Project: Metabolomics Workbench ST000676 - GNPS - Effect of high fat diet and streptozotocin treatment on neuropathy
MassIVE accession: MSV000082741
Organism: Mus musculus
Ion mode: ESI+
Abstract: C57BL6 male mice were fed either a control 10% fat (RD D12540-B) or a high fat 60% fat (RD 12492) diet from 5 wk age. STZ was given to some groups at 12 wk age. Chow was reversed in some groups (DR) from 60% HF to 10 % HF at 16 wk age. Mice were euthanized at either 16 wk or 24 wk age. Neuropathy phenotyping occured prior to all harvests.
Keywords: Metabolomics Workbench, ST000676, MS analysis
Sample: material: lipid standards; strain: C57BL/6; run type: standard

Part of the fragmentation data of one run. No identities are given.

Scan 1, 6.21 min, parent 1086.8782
peaks <- data.frame(mz_values = c(184.0692, 556.4977, 680.4963, 717.5946, 718.5952, 718.6213, 739.5714, 740.5576, 900.6414, 1086.8785),
  intensity_values = c(8, 5, 13, 100, 4, 3, 51, 8, 4, 46))

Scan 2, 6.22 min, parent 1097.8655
peaks <- data.frame(mz_values = c(556.5254, 680.5011, 739.5709, 740.5875, 1097.8728),
  intensity_values = c(3, 15, 100, 4, 67))

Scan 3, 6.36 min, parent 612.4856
peaks <- data.frame(mz_values = c(183.1379, 195.1019, 223.1030, 225.1104, 251.0984, 269.1043, 465.3883, 477.4027, 500.2556, 539.3749, 539.3999, 549.4495, 556.3196, 612.4844),
  intensity_values = c(15, 8, 5, 7, 6, 14, 18, 5, 6, 9, 21, 43, 7, 100))

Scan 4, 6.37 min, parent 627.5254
peaks <- data.frame(mz_values = c(170.1326, 186.1143, 277.2144, 295.2338, 296.2278, 309.2416, 310.2465, 327.2483, 355.0711, 610.5125, 627.5275),
  intensity_values = c(11, 6, 27, 15, 18, 23, 19, 39, 12, 100, 48))

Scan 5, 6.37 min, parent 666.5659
peaks <- data.frame(mz_values = c(88.1123, 551.5091, 613.5491, 666.5641),
  intensity_values = c(13, 8, 4, 100))

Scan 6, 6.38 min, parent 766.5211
peaks <- data.frame(mz_values = c(292.2259, 579.5338, 580.5401, 581.5417),
  intensity_values = c(3, 19, 38, 100))

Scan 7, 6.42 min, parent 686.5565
peaks <- data.frame(mz_values = c(149.0232, 167.0308, 205.0894, 261.1508, 279.1566, 313.2726, 391.2878, 413.2891, 427.3006, 441.3205, 523.4719, 537.4825, 669.5311, 686.5570),
  intensity_values = c(29, 6, 10, 7, 27, 4, 100, 16, 4, 12, 59, 10, 11, 77))

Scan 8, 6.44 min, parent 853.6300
peaks <- data.frame(mz_values = c(88.1223, 292.2270, 579.5336, 580.5239, 580.5551, 730.4395, 766.5049, 790.5156, 793.4823, 795.5138, 795.5796, 853.6373),
  intensity_values = c(7, 3, 18, 3, 9, 7, 54, 5, 14, 100, 9, 97))

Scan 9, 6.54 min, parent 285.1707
peaks <- data.frame(mz_values = c(155.0248, 181.0163, 201.1244, 285.1682),
  intensity_values = c(13, 20, 12, 100))

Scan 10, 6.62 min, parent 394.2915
peaks <- data.frame(mz_values = c(57.0741, 88.1148, 116.1077, 116.1510, 149.0214, 150.0215, 150.0356, 151.0292, 152.0325, 168.0278, 169.0388, 170.0500, 195.1240, 377.3254),
  intensity_values = c(3, 4, 13, 18, 85, 14, 9, 100, 49, 11, 16, 22, 35, 8))

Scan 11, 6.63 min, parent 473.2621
peaks <- data.frame(mz_values = c(59.0632, 88.1141, 102.1365, 301.1360, 413.2683, 473.2668),
  intensity_values = c(7, 1, 2, 5, 32, 100))

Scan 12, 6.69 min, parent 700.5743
peaks <- data.frame(mz_values = c(185.0794, 413.2875, 427.3031, 441.3229, 455.3293, 537.4888, 551.4890, 580.5384, 602.5212, 700.5710),
  intensity_values = c(3, 6, 20, 21, 5, 78, 4, 44, 71, 100))

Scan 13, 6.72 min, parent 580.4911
peaks <- data.frame(mz_values = c(191.1138, 229.1718, 254.2587, 275.1638, 293.1804, 301.1406, 302.1469, 517.4570, 545.4623, 563.4601, 563.4760, 563.4956),
  intensity_values = c(4, 3, 4, 17, 9, 95, 100, 3, 5, 10, 14, 5))

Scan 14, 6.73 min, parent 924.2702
peaks <- data.frame(mz_values = c(223.0645, 267.0020, 281.0515, 297.0834, 341.0176, 355.0710, 371.1031, 429.0890, 445.1206, 503.1111, 519.1375, 651.1568, 889.2343, 924.2704),
  intensity_values = c(1, 3, 5, 1, 5, 21, 20, 18, 13, 2, 2, 1, 14, 100))

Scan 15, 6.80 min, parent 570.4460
peaks <- data.frame(mz_values = c(371.2248, 485.3836, 493.4004, 513.3703, 513.3977, 514.3859, 535.4586, 568.6377, 570.4535),
  intensity_values = c(2, 2, 2, 4, 4, 54, 7, 2, 100))

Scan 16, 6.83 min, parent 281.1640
peaks <- data.frame(mz_values = c(121.0300, 123.0363, 149.0232, 150.0266, 151.0268, 205.0859, 206.0886, 207.0893, 281.1651),
  intensity_values = c(8, 3, 57, 82, 100, 3, 10, 20, 34))

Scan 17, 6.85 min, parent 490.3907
peaks <- data.frame(mz_values = c(88.1130, 100.1125, 490.3928),
  intensity_values = c(3, 42, 100))

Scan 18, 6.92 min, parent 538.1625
peaks <- data.frame(mz_values = c(147.0583, 283.0539, 475.8871, 521.1279),
  intensity_values = c(24, 100, 43, 68))

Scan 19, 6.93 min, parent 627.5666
peaks <- data.frame(mz_values = c(59.0625, 237.1021, 277.2122, 310.2423, 515.2209, 592.4854, 610.4986, 627.5703),
  intensity_values = c(16, 4, 3, 3, 8, 7, 21, 100))

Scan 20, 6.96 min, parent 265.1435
peaks <- data.frame(mz_values = c(149.0210, 205.0917),
  intensity_values = c(100, 15))

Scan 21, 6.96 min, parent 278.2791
peaks <- data.frame(mz_values = c(98.9780, 149.0217, 158.0102, 205.0861, 217.0472, 218.0632),
  intensity_values = c(4, 100, 29, 70, 9, 4))

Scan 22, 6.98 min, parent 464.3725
peaks <- data.frame(mz_values = c(74.0975, 149.0352, 171.1407, 343.0213, 354.3792, 382.4119, 447.1083, 447.3440, 464.3675),
  intensity_values = c(64, 9, 4, 11, 8, 20, 14, 6, 100))

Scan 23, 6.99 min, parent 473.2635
peaks <- data.frame(mz_values = c(59.0643, 59.0716, 301.1398, 413.2627, 413.2908, 473.2623),
  intensity_values = c(8, 2, 3, 41, 4, 100))

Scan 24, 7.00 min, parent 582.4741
peaks <- data.frame(mz_values = c(59.0656, 165.0907, 193.0854, 211.0950, 302.1417, 303.1409, 311.2622, 463.3779, 529.5178, 547.4469, 547.4808, 565.4532, 565.4858, 582.4749),
  intensity_values = c(2, 40, 14, 25, 6, 6, 4, 55, 3, 3, 7, 6, 3, 100))

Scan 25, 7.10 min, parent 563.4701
peaks <- data.frame(mz_values = c(181.0454, 209.1199, 237.1097, 264.2632, 264.2826, 293.1716, 451.3466, 461.3903, 507.4002, 518.4674, 528.4620, 534.5344, 545.4431, 563.4704),
  intensity_values = c(10, 22, 20, 8, 5, 27, 18, 5, 7, 19, 8, 8, 4, 100))

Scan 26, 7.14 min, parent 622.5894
peaks <- data.frame(mz_values = c(71.0613, 71.0845, 605.4875),
  intensity_values = c(100, 36, 80))

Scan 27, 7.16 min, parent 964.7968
peaks <- data.frame(mz_values = c(413.2653, 574.5193, 964.7941),
  intensity_values = c(16, 100, 68))

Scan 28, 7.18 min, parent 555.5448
peaks <- data.frame(mz_values = c(264.2709, 265.2706, 266.2756, 267.2784, 282.2669, 283.2795, 519.5243, 535.5252, 535.5457, 536.5145, 536.5439, 537.5370, 555.5396),
  intensity_values = c(11, 31, 21, 5, 4, 3, 8, 4, 4, 5, 6, 100, 23))

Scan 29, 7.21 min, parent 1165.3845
peaks <- data.frame(mz_values = c(601.5201, 725.5097, 784.5828, 1165.3838),
  intensity_values = c(3, 9, 100, 77))

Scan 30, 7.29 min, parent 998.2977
peaks <- data.frame(mz_values = c(281.0505, 341.0173, 355.0681, 371.1008, 429.0893, 445.1169, 503.1065, 519.1449, 593.1671, 720.5793, 963.2270, 963.2572, 995.1000, 998.2913),
  intensity_values = c(4, 3, 11, 13, 11, 8, 5, 2, 1, 1, 2, 9, 1, 100))

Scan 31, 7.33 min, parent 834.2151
peaks <- data.frame(mz_values = c(207.0306, 223.0660, 266.9935, 267.0062, 281.0519, 297.0779, 341.0171, 355.0692, 371.1008, 429.0873, 429.1164, 445.1265, 447.0997, 834.2211),
  intensity_values = c(2, 2, 2, 1, 8, 4, 7, 17, 22, 7, 1, 10, 3, 100))

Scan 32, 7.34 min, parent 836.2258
peaks <- data.frame(mz_values = c(281.0518, 355.0722, 356.0720, 357.0692, 371.1007, 372.1064, 373.1033, 429.0850, 430.0862, 431.0835, 445.1329, 447.1096, 447.1236, 836.2241),
  intensity_values = c(4, 10, 3, 7, 11, 5, 7, 5, 3, 5, 5, 2, 3, 100))

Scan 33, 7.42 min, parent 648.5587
peaks <- data.frame(mz_values = c(59.0641, 167.1083, 194.1160, 213.1124, 294.1964, 437.3909, 437.4118, 465.3909, 546.4911, 564.4893, 564.5089, 631.3412, 648.5571),
  intensity_values = c(1, 5, 4, 3, 6, 6, 6, 10, 3, 6, 8, 4, 100))

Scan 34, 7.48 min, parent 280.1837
peaks <- data.frame(mz_values = c(121.0279, 122.0312, 149.0232, 150.0267, 205.0847, 206.0887),
  intensity_values = c(5, 4, 99, 100, 8, 24))

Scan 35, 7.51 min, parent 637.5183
peaks <- data.frame(mz_values = c(59.0597, 88.1133, 342.0937, 413.2598),
  intensity_values = c(28, 75, 23, 100))

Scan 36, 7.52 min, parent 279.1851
peaks <- data.frame(mz_values = c(121.0285, 149.0231, 205.0856),
  intensity_values = c(4, 100, 14))

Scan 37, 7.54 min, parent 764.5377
peaks <- data.frame(mz_values = c(102.1281, 184.0724, 185.0764, 495.2614, 551.3321, 579.5342, 607.3957, 663.4555),
  intensity_values = c(86, 12, 3, 5, 9, 100, 14, 52))

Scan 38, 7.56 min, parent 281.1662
peaks <- data.frame(mz_values = c(121.0312, 123.0368, 149.0233, 150.0274, 151.0282, 205.0963, 206.0917, 207.0912, 281.1664),
  intensity_values = c(3, 4, 55, 87, 100, 7, 12, 20, 47))

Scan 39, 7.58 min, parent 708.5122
peaks <- data.frame(mz_values = c(439.2072, 495.2653, 551.3300, 607.3939, 663.4548, 708.5123),
  intensity_values = c(2, 11, 13, 20, 55, 100))

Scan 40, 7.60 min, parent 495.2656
peaks <- data.frame(mz_values = c(307.1111, 327.0774, 383.1413, 413.2621, 439.2028, 439.2335, 493.7267, 495.2680),
  intensity_values = c(2, 13, 15, 4, 26, 2, 1, 100))

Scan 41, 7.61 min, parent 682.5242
peaks <- data.frame(mz_values = c(496.2689, 497.2750, 552.3325, 553.3361, 608.3944, 609.3984, 664.4567, 665.4611),
  intensity_values = c(8, 10, 8, 15, 7, 26, 6, 100))

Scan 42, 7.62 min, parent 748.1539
peaks <- data.frame(mz_values = c(86.0759),
  intensity_values = c(100))

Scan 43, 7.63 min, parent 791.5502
peaks <- data.frame(mz_values = c(87.0567, 129.1019, 685.4401, 791.5485),
  intensity_values = c(7, 30, 14, 100))

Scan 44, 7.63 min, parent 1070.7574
peaks <- data.frame(mz_values = c(551.3190, 607.3942, 663.4564, 680.4833, 1070.7635),
  intensity_values = c(4, 7, 100, 35, 23))

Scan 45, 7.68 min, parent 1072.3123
peaks <- data.frame(mz_values = c(266.9994, 281.0511, 341.0190, 355.0710, 371.1030, 429.0903, 445.1211, 503.1092, 519.1395, 577.1285, 664.4591, 1021.2448, 1037.2770, 1072.3114),
  intensity_values = c(1, 3, 3, 12, 11, 8, 8, 4, 1, 1, 1, 1, 10, 100))

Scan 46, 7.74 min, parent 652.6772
peaks <- data.frame(mz_values = c(88.1132, 262.0999, 301.1555, 565.5687, 617.4251, 635.3683, 635.3961),
  intensity_values = c(70, 12, 16, 100, 28, 19, 28))

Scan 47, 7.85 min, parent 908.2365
peaks <- data.frame(mz_values = c(267.0077, 281.0511, 297.0787, 299.0624, 341.0202, 355.0689, 371.1025, 429.0900, 445.1189, 503.1252, 519.1303, 521.1235, 905.3227, 908.2410),
  intensity_values = c(1, 4, 1, 1, 4, 12, 14, 7, 11, 1, 1, 1, 1, 100))

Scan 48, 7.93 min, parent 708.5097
peaks <- data.frame(mz_values = c(495.2571, 495.2796, 551.3248, 593.5179, 607.3909, 663.4526, 708.5098),
  intensity_values = c(5, 1, 11, 2, 14, 37, 100))

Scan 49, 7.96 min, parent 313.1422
peaks <- data.frame(mz_values = c(91.0549, 149.0228, 205.0695, 205.0875, 205.1018, 239.0733, 295.2214, 296.1959),
  intensity_values = c(71, 100, 5, 22, 5, 11, 3, 12))

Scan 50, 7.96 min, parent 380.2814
peaks <- data.frame(mz_values = c(102.1269, 149.0250, 380.2824),
  intensity_values = c(100, 4, 39))

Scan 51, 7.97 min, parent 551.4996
peaks <- data.frame(mz_values = c(495.2626, 551.5069),
  intensity_values = c(11, 100))

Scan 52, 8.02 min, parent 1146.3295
peaks <- data.frame(mz_values = c(221.0825, 266.9979, 281.0522, 297.0803, 341.0174, 355.0704, 371.1016, 415.0330, 429.0878, 445.1192, 503.1102, 519.1367, 1111.2906, 1146.3298),
  intensity_values = c(1, 1, 3, 1, 3, 12, 11, 1, 11, 9, 4, 2, 12, 100))

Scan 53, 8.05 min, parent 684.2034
peaks <- data.frame(mz_values = c(147.0634, 207.0328, 221.0839, 266.9971, 281.0531, 295.1031, 341.0179, 355.0701, 400.9862, 429.0879, 445.1186, 489.0544, 684.2054),
  intensity_values = c(1, 2, 3, 1, 2, 1, 11, 7, 1, 20, 1, 1, 100))

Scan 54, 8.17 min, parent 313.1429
peaks <- data.frame(mz_values = c(65.0416, 91.0545, 149.0227, 205.0846, 239.0729, 281.2384, 295.2148, 313.1468),
  intensity_values = c(4, 75, 100, 38, 6, 3, 3, 64))

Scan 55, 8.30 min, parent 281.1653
peaks <- data.frame(mz_values = c(121.0266, 122.0319, 149.0237, 150.0261, 151.0283, 205.0865, 206.0877, 207.0927, 281.1668),
  intensity_values = c(4, 4, 59, 93, 100, 4, 14, 25, 33))

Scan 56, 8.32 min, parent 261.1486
peaks <- data.frame(mz_values = c(98.9712, 98.9773, 159.9988),
  intensity_values = c(9, 35, 100))

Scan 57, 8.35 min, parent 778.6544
peaks <- data.frame(mz_values = c(209.0053, 221.0465, 221.0609, 237.0336, 253.0389, 473.3248, 479.3793, 489.3367, 731.5977, 743.6154, 760.6411, 761.6146, 761.6497, 778.6602),
  intensity_values = c(3, 8, 2, 3, 6, 18, 2, 4, 8, 64, 5, 7, 5, 100))

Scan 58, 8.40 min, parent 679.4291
peaks <- data.frame(mz_values = c(455.1679, 455.1896, 511.2462, 567.3024, 567.3265, 581.5313, 607.3987, 623.3698, 662.4522, 663.4584),
  intensity_values = c(4, 11, 100, 46, 10, 7, 6, 60, 15, 13))

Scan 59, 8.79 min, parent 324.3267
peaks <- data.frame(mz_values = c(86.0962, 88.1122, 149.0236, 205.0861, 279.1594, 307.1693, 307.2318, 324.3265),
  intensity_values = c(1, 1, 30, 13, 33, 1, 2, 100))

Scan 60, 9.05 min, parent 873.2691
peaks <- data.frame(mz_values = c(59.0633, 59.0701, 813.4771, 873.2589),
  intensity_values = c(5, 1, 3, 100))
